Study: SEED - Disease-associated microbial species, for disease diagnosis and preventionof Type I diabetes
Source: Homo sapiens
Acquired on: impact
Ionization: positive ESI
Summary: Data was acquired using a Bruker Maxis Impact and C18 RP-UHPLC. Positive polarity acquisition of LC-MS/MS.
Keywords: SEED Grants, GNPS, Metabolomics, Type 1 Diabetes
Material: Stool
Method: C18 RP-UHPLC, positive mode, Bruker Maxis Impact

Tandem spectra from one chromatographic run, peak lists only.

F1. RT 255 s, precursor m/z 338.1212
85.0306;5.2|105.0377;7.4|105.0736;7.3|109.0699;4.3|119.0882;4.8|
125.0996;5.9|138.0961;13.2|147.1215;7.1|151.1266;6.1|160.9977;4.3|
164.0759;9.0|165.1471;4.3|167.0778;4.3|177.0962;4.2|179.0100;6.6|
180.1083;5.1|197.0190;9.6|215.0299;15.0|229.0821;4.5|247.0948;7.2|
253.0870;5.5|263.2216;6.0|271.0956;13.1|274.2245;4.7|285.0723;7.1|
289.1043;17.1|292.2413;4.8|303.2567;4.3|306.2170;5.2|319.2521;9.6|
320.2383;7.8|321.2643;5.6|335.1962;41.2|336.1983;100.0|336.2651;21.2|
338.1212;17.2

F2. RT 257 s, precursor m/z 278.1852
69.0730;14.1|86.0988;71.2|91.0580;3.7|93.0735;3.7|103.0573;5.1|
105.0383;5.2|105.0719;6.0|107.0535;3.8|112.0789;54.2|119.0906;5.5|
123.0479;35.4|131.0529;28.8|131.0906;4.2|132.0553;5.0|133.0690;14.3|
134.1004;4.9|135.0850;3.8|137.1017;3.8|147.0848;17.5|149.0647;59.0|
150.0704;5.5|165.1447;8.3|168.1443;86.3|169.1478;7.8|175.0787;4.2|
193.0930;19.6|197.0190;5.9|221.2086;4.2|231.0971;3.7|232.2124;3.9|
234.9587;29.0|235.9612;3.7|252.9725;7.1|260.1730;7.8|263.2231;8.9|
278.1854;100.0

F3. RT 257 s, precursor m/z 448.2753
125.0995;3.6|126.0965;3.0|139.0801;9.0|145.0936;3.4|167.0758;3.8|
227.1355;5.3|233.0860;5.7|245.1453;3.8|249.1497;3.6|263.1634;3.7|
322.1788;23.1|323.1873;100.0|324.1902;19.9|335.1953;3.2|445.2868;3.1|
446.3246;5.0|448.2767;52.1

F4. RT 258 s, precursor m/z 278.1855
69.0717;8.7|84.0840;4.6|86.0993;83.9|95.0527;3.3|99.0483;3.5|
103.0573;5.4|105.0385;3.2|105.0740;6.4|107.0526;4.2|107.0890;3.2|
112.0798;72.6|113.0839;4.7|119.0895;5.3|123.0483;48.2|124.0522;5.6|
131.0529;38.4|132.0586;5.1|133.0707;11.8|140.1123;3.0|147.0859;22.1|
149.0648;68.1|150.0690;5.6|151.1275;3.1|165.1459;3.4|168.1437;73.9|
169.1467;7.2|193.0939;14.4|215.0286;3.2|216.9485;3.0|234.9612;13.5|
252.9708;5.9|260.1743;13.1|260.2108;3.6|263.2223;2.9|276.2070;3.7|
278.1849;100.0

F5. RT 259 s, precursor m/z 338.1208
105.0379;4.5|119.0901;3.4|135.0877;3.2|145.1063;3.0|180.1080;3.4|
197.0222;4.5|215.0277;6.0|229.0873;3.1|272.2103;9.7|285.0778;4.8|
290.2213;29.0|291.2215;8.7|319.2489;5.8|320.2297;5.8|321.2639;4.8|
335.1958;33.4|336.1982;100.0|336.2646;8.3|338.1200;8.4

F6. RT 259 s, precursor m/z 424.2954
83.0874;11.5|97.1044;12.4|111.0844;18.2|114.0700;100.0|123.0457;11.5|
125.1005;21.2|139.0804;12.3|139.1164;13.3|143.0761;12.0|155.1119;11.0|
157.0920;25.7|171.1096;11.3|175.1056;11.7|180.1084;18.3|189.1168;12.6|
209.0870;55.0|211.1404;16.4|213.1192;43.6|217.1116;22.0|227.1370;30.2|
231.1298;25.6|245.1480;17.4|267.1323;14.1|275.2090;14.8|293.2209;66.2|
294.2258;15.2|300.1917;14.6|311.2362;19.4|387.2143;16.3|388.2635;15.3|
406.2713;11.2|421.2328;28.4|421.2697;15.5|422.2423;19.9|422.3057;30.0|
424.2910;30.0

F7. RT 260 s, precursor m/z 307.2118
83.0884;5.1|108.0844;3.6|121.1040;3.3|122.1004;87.7|123.1050;4.1|
126.0957;9.1|136.1178;3.9|164.1130;15.6|165.0955;3.5|182.1239;100.0|
183.1261;8.5|247.1885;17.7|289.2362;7.2|305.1974;4.0

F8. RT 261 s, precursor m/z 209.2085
95.0623;8.3|96.0708;2.5|105.0374;23.9|109.0795;5.4|139.1273;8.5|
149.0643;11.3|152.1357;50.5|153.1392;4.2|165.1443;9.1|166.1504;2.6|
209.2085;100.0

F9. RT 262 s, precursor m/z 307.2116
83.0884;6.1|107.0529;3.1|108.0841;4.1|109.0920;3.1|119.0899;4.3|
122.1004;73.3|123.1044;5.2|126.0952;9.6|136.1166;5.3|144.0856;8.7|
164.1133;12.3|165.0965;3.7|180.1084;4.6|182.1239;100.0|183.1265;7.1|
247.1880;11.5|289.2410;5.1|290.2195;3.9

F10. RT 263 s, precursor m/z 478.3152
380.3452;100.0|381.3481;31.5|382.3537;5.9|398.3560;31.0|399.3593;9.0|
478.3160;32.6

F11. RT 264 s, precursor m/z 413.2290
83.0889;3.5|105.0361;3.3|107.0878;2.1|133.0689;2.6|133.1047;3.3|
135.1198;2.3|137.1019;2.6|141.0972;2.1|147.1201;2.6|149.1002;5.0|
165.0931;2.2|166.0920;2.4|167.1121;2.7|173.1393;2.6|180.1085;3.2|
181.1112;2.2|197.0184;2.3|206.1602;2.6|207.1476;3.1|209.1272;2.2|
211.1013;2.7|215.0326;3.3|217.1504;2.5|225.1147;2.2|227.1391;2.7|
233.0877;3.0|263.0867;3.0|267.1319;2.2|273.1084;2.3|291.1259;3.1|
393.2838;2.4|398.3575;2.2|410.2982;7.8|411.2154;23.5|411.3044;8.4|
413.2298;100.0

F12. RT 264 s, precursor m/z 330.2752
83.0876;3.4|93.0714;4.1|105.0376;14.2|107.0885;5.8|109.1048;7.6|
123.0855;3.1|125.0629;4.4|125.0992;4.3|126.1313;5.5|142.1643;6.5|
144.1432;100.0|145.1457;5.9|149.0645;66.4|150.0687;4.3|163.1165;3.4|
166.1277;9.8|184.1396;26.0|197.0187;3.9|202.1487;4.9|209.1242;10.3|
215.0308;3.9|294.2532;3.2

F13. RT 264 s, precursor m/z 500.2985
261.1188;100.0|262.1225;13.6|380.3447;14.1|381.3477;4.5|500.2988;23.3

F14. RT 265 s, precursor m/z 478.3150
163.0804;3.5|380.3445;100.0|381.3480;33.4|382.3535;5.0|398.3561;32.0|
399.3590;10.4|478.3160;34.9

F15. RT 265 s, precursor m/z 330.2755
93.0727;3.8|95.0883;3.7|97.0689;3.5|105.0364;28.7|107.0891;5.8|
109.1030;6.0|121.1047;6.9|123.0828;4.5|125.0635;5.7|138.1316;4.7|
142.1613;4.4|144.1421;23.4|149.0645;100.0|149.1008;4.6|150.0670;4.7|
158.1582;8.5|166.1282;17.5|167.1098;3.9|180.1049;3.1|181.1270;3.5|
182.1601;6.5|184.1400;44.4|185.1410;3.7|197.0173;4.7|200.1711;3.5|
202.1492;8.8|209.1257;7.0|215.0300;4.1|235.0984;3.2|312.2631;3.8

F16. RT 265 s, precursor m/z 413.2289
98.0998;5.0|99.0456;3.5|105.0372;7.0|105.0748;3.6|107.0885;4.4|
121.1066;3.6|123.0476;3.0|123.0843;4.8|125.1004;4.1|131.0909;4.7|
133.1046;3.2|135.1240;3.1|143.1108;2.5|149.0646;12.2|149.1008;8.6|
150.0969;2.6|163.0804;5.0|163.1178;3.3|167.1126;3.1|180.1090;7.7|
197.0168;4.6|209.1278;3.4|215.0308;7.5|231.0992;2.6|233.0898;3.6|
245.0802;5.4|245.1543;2.8|247.0970;3.1|291.1303;4.8|351.1538;4.9|
393.2823;3.2|410.2399;5.7|410.2963;9.1|411.2139;39.0|411.2976;9.4|
413.2294;100.0

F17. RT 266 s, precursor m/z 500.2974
261.1186;100.0|262.1223;12.1|380.3448;6.3|500.2981;10.3

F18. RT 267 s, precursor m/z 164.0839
77.0414;20.3|95.0520;29.7|105.0379;100.0|106.0409;9.8

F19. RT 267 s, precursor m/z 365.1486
105.0383;20.0|107.0896;14.0|109.1060;11.6|123.0836;12.0|126.0938;9.6|
133.1057;9.1|134.0993;10.2|137.1016;13.2|149.0277;13.3|149.0660;12.1|
149.1025;11.9|154.1271;13.2|157.0863;9.1|160.9970;20.8|163.0821;14.7|
163.1162;13.5|179.0075;40.8|193.0555;9.6|197.0180;74.3|215.0296;100.0|
243.1026;10.4|244.0915;11.3|249.1626;11.1|258.1086;14.1|295.0958;14.0|
307.1954;13.4|313.1071;13.2|323.0932;10.6|346.2507;8.9|349.1772;12.6|
349.2109;18.7|349.2580;14.2|363.1904;70.1|363.2268;48.2|363.2814;16.1|
365.1505;70.2

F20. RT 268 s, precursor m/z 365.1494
95.0887;9.9|105.0373;39.2|107.0890;12.4|109.1044;8.8|149.0280;18.3|
149.0640;13.1|160.9972;18.5|162.0929;8.8|163.0794;11.6|178.0893;8.8|
179.0083;46.4|180.1072;10.3|197.0193;100.0|205.1393;9.4|209.0767;14.4|
215.0307;85.8|216.0344;19.2|229.0444;10.7|243.1084;12.6|244.0942;17.4|
258.1106;78.1|295.0970;24.8|296.1033;13.8|307.2009;11.0|313.1054;37.6|
314.1136;10.3|323.0889;14.1|341.1019;11.8|346.2184;9.3|346.2432;8.5|
349.2109;10.2|349.2548;8.8|363.1938;42.5|363.2288;37.8|363.2799;14.7|
365.1486;51.1

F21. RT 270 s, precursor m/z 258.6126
95.0527;4.1|105.0371;100.0|106.0403;8.3|160.9968;12.6|163.0810;33.1|
164.0849;4.6|179.0078;26.9|197.0193;44.2|198.0219;4.5|211.0361;4.1|
215.0303;61.1|216.0337;5.4|229.0470;3.5|233.0411;3.6

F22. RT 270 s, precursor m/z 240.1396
77.0415;3.7|95.0523;5.6|105.0370;100.0|106.0403;10.4|163.0811;23.1|
164.0845;3.5

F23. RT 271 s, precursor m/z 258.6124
77.0413;3.1|95.0516;4.5|105.0369;100.0|106.0401;8.7|160.9969;12.9|
163.0812;34.4|164.0844;4.7|179.0077;25.4|197.0190;41.1|198.0226;4.2|
211.0355;4.2|215.0302;56.0|216.0336;5.1|229.0466;3.6

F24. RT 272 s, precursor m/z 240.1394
77.0413;3.8|95.0520;5.8|105.0370;100.0|106.0405;10.0|163.0810;23.0|
164.0844;3.8

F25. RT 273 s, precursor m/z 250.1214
95.0490;7.6|99.0293;10.0|105.0370;100.0|105.0749;10.0|109.0669;7.5|
117.0444;8.1|121.0685;8.4|121.0910;7.1|131.0050;9.2|134.0993;19.4|
135.0473;8.1|149.0199;6.6|160.9976;10.0|163.0301;13.4|163.0773;8.1|
179.0073;18.2|181.0401;37.0|183.0402;8.0|189.0495;8.9|191.0666;10.1|
197.0182;24.6|197.0550;7.0|199.0514;88.7|200.0535;17.3|201.0479;31.0|
213.0447;11.7|215.0290;40.8|221.0740;37.3|223.0945;7.0|227.0708;8.6|
231.0647;24.4|232.0644;9.3|239.0845;44.6|240.0873;11.7|245.0781;30.9|
248.2114;6.9

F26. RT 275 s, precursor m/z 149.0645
77.0411;34.5|95.0523;50.5|105.0386;100.0|106.0418;5.4|149.0621;10.9

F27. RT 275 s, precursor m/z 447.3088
95.0888;1.7|97.1045;1.4|105.0367;2.4|107.0892;0.9|123.0849;4.2|
125.0994;3.0|135.0861;0.8|141.0945;1.4|151.0810;1.6|163.0810;3.9|
171.1067;1.6|179.0074;1.1|180.1084;1.6|187.1021;1.3|189.1195;2.3|
197.0188;1.8|215.0291;3.6|227.1047;0.8|227.1357;10.8|228.1416;1.5|
239.1344;1.2|243.1293;1.8|245.1463;4.3|251.1313;1.0|258.1097;0.9|
261.1195;3.0|262.1209;1.7|295.0946;1.6|309.1777;1.6|313.1068;1.4|
335.1954;1.8|413.2310;3.5|433.2737;1.2|445.2561;2.0|445.2921;2.0|
447.3092;100.0

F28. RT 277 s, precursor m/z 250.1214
93.0250;4.4|95.0529;6.7|97.0672;4.9|105.0374;100.0|105.0723;4.6|
106.0411;8.0|112.9934;5.2|121.1053;4.9|123.0973;5.1|133.0383;9.7|
134.0996;4.7|135.0554;9.7|137.0574;5.0|160.9949;5.2|163.0307;7.1|
163.0806;15.6|175.0864;8.4|181.0400;32.4|182.0426;6.3|183.0388;5.7|
189.0489;9.4|191.0903;4.9|197.0189;7.0|199.0515;86.4|200.0554;15.1|
201.0487;18.2|215.0296;17.1|221.0743;21.0|222.0707;4.6|227.0690;4.7|
231.0629;14.1|237.0669;18.4|237.1068;5.0|239.0847;48.9|241.0795;8.2|
245.0759;7.9

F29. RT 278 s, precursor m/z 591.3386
261.1182;44.6|262.1220;7.0|299.1490;25.6|300.1526;4.4|348.2181;4.1|
353.2412;35.0|354.2440;7.7|387.2186;3.5|406.2258;4.7|421.2493;4.6|
464.2335;22.5|465.2403;20.5|466.2490;100.0|467.2523;31.5|468.2559;4.6|
589.3225;8.8|591.3376;27.2

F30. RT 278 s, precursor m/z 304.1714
81.0729;6.0|83.0896;5.6|105.0362;31.7|131.0057;5.5|160.9960;16.4|
179.0069;46.9|180.1076;7.6|189.0486;10.0|191.0643;17.5|195.0751;6.1|
197.0181;71.2|198.0221;5.2|199.0700;5.5|207.0620;8.5|209.0756;12.2|
213.0848;9.5|215.0294;100.0|216.0316;10.0|217.0815;11.6|229.0833;19.3|
231.0977;25.8|233.0398;6.7|243.0972;8.8|247.0936;34.5|251.1037;17.3|
253.1158;7.5|257.1136;6.3|259.1301;6.0|261.1100;5.6|269.1149;55.9|
270.1201;8.2|271.1296;13.5|273.1098;6.4|287.1254;77.0|288.1302;11.1|
295.0949;13.0

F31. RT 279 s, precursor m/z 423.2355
83.0882;9.5|97.1038;19.3|105.0366;40.0|107.0887;10.3|125.0994;42.2|
153.0953;12.2|157.0563;11.1|163.0810;13.2|171.1077;18.1|179.0064;14.4|
189.1187;29.3|191.0645;13.3|197.0186;32.2|197.0895;18.5|206.0945;9.6|
209.0759;15.6|215.0289;49.2|217.1505;27.6|227.1343;31.7|245.1459;31.4|
247.0905;10.6|258.1102;100.0|269.1140;25.5|287.1261;30.6|295.0953;49.1|
313.1067;30.8|369.2081;13.3|369.2378;9.9|387.2496;31.2|388.2563;8.4|
399.1230;35.9|400.1280;8.7|417.1362;28.3|420.2588;12.1|421.2343;18.4|
421.2710;33.4

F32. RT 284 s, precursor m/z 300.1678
86.0974;5.1|103.0563;7.0|112.0782;11.8|115.0570;3.0|123.0466;5.9|
129.0725;5.2|131.0521;19.4|138.0943;6.4|141.0730;68.9|142.0763;8.2|
149.0630;11.0|151.1031;3.1|152.1114;5.2|157.0694;4.5|164.1113;3.7|
169.0689;100.0|170.0717;12.3|173.0648;5.0|175.0797;19.4|187.0803;21.9|
197.0648;24.8|215.0756;37.8|216.0793;5.1|237.1077;3.6|243.1560;12.4|
300.1685;4.7

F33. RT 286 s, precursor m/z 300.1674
86.0986;5.0|103.0566;6.8|105.0372;3.1|112.0783;12.1|123.0470;11.9|
124.0783;3.4|129.0728;5.6|131.0515;18.4|138.0945;11.6|141.0732;64.8|
142.0767;7.4|147.0472;6.2|149.0629;9.5|151.1025;3.9|152.1115;4.1|
157.0688;6.2|159.0842;3.1|164.1112;5.6|166.0901;3.6|169.0690;100.0|
170.0724;11.2|173.0635;5.7|175.0797;17.5|187.0801;20.6|197.0644;25.9|
198.0682;3.6|215.0756;34.4|215.1241;6.0|216.0795;4.6|229.1383;4.4|
243.1555;27.0|245.0761;3.5|300.1689;3.5

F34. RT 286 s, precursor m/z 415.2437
83.0876;3.6|97.1034;12.0|107.0878;5.8|125.0990;19.7|135.0845;4.0|
149.0631;20.6|171.1048;7.3|189.1164;8.5|227.1329;6.8|230.1251;4.0|
261.1167;4.1|412.3322;100.0|413.3355;49.0|415.2432;7.6

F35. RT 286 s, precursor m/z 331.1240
81.0725;6.2|93.0714;3.3|95.0871;3.5|97.0679;4.3|105.0362;29.9|
105.0693;3.1|107.0881;3.1|109.1040;3.9|111.0847;3.0|119.0883;5.1|
121.1039;4.8|123.0845;4.0|125.0982;3.9|133.1042;4.5|149.0633;100.0|
150.0670;9.1|151.1170;3.0|153.0938;4.1|165.1421;4.4|177.0933;9.6|
212.1689;6.0|215.0270;3.6|217.0878;3.1|227.0647;3.8|245.0769;7.3|
247.0930;3.5|249.1922;3.3|251.0957;3.1|261.1143;3.3|263.0867;7.2|
331.1243;57.9

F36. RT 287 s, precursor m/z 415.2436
83.0877;3.5|97.1031;8.9|107.0875;5.1|125.0988;20.2|149.0640;3.1|
171.1056;6.2|189.1166;9.6|227.1337;6.6|242.1253;5.8|261.1165;5.4|
288.1343;4.3|412.3316;100.0|413.2581;3.1|413.3351;52.3|415.2443;7.5

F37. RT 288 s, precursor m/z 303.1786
95.0884;4.0|109.1050;3.4|112.0779;14.9|120.0828;3.3|123.0466;35.0|
124.0782;11.5|138.0933;7.2|148.0786;7.7|164.1112;4.9|166.0901;13.5|
179.1343;4.7|180.1062;9.6|198.1325;3.5|202.1289;3.1|214.1143;4.8|
215.1232;18.8|215.1593;4.3|226.1269;4.5|227.0648;5.9|227.1259;6.6|
228.1302;6.8|229.1401;6.8|230.1465;19.1|231.1511;4.5|243.1550;100.0|
244.1584;16.1|245.0758;8.6|258.1544;3.2|273.1082;3.2|274.1387;4.7|
285.1674;3.4|287.1468;3.6|291.1193;4.9|303.1788;26.2

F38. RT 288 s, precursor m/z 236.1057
77.0414;5.0|79.0566;4.7|83.0877;5.9|95.0495;7.2|97.1055;7.7|
105.0358;100.0|106.0389;4.5|107.0875;6.9|125.0979;8.8|131.0037;8.3|
149.0145;8.3|153.0256;12.5|155.0413;5.0|163.0796;23.5|165.0271;5.7|
167.0269;3.8|170.0706;4.2|171.0372;26.8|175.0344;7.0|181.0585;3.8|
183.0371;11.1|185.0545;3.8|189.0476;41.6|191.0432;4.2|193.0425;6.5|
197.0517;4.7|199.0713;4.7|201.0480;15.7|207.0598;12.5|209.0547;20.8|
213.0507;4.4|215.0287;8.8|217.0815;4.8|219.0584;4.5|227.0648;53.4|
228.0688;4.0

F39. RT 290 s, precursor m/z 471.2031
107.0512;3.7|121.1028;3.3|125.0989;6.0|145.1042;3.2|180.1068;8.5|
189.1182;4.1|209.0560;4.3|227.0644;25.5|227.1331;7.7|233.0842;23.0|
234.0882;4.1|241.0809;4.5|245.0758;82.4|245.1429;7.5|246.0792;10.1|
259.0944;7.8|261.1162;93.6|262.1194;14.7|263.0865;94.4|264.0903;11.4|
281.0969;7.4|283.0925;11.6|291.1167;5.7|301.1029;83.9|302.1067;14.7|
319.1144;33.3|320.1182;4.4|357.1477;4.0|415.1785;3.6|453.1907;3.8|
468.2786;3.3|468.3394;4.1|469.2757;4.2|471.2030;100.0

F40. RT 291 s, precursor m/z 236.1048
79.0553;9.5|91.0558;4.8|95.0517;7.7|105.0358;85.0|105.0727;4.6|
106.0381;4.6|107.0494;5.6|125.0993;6.7|131.0048;11.8|149.0159;10.6|
153.0257;23.2|163.0796;14.2|165.0255;5.6|167.0264;7.0|171.0363;40.5|
175.0301;5.7|178.1273;9.9|179.0413;5.2|181.0573;5.7|183.0373;17.9|
189.0480;71.3|190.0537;5.8|191.0441;7.7|193.0422;9.0|197.0479;6.2|
199.0683;7.9|201.0480;25.7|207.0592;21.6|209.0531;42.5|215.0639;10.9|
217.0793;6.5|219.0598;5.7|227.0644;100.0|228.0688;8.4|231.0596;8.9|
233.0751;5.3
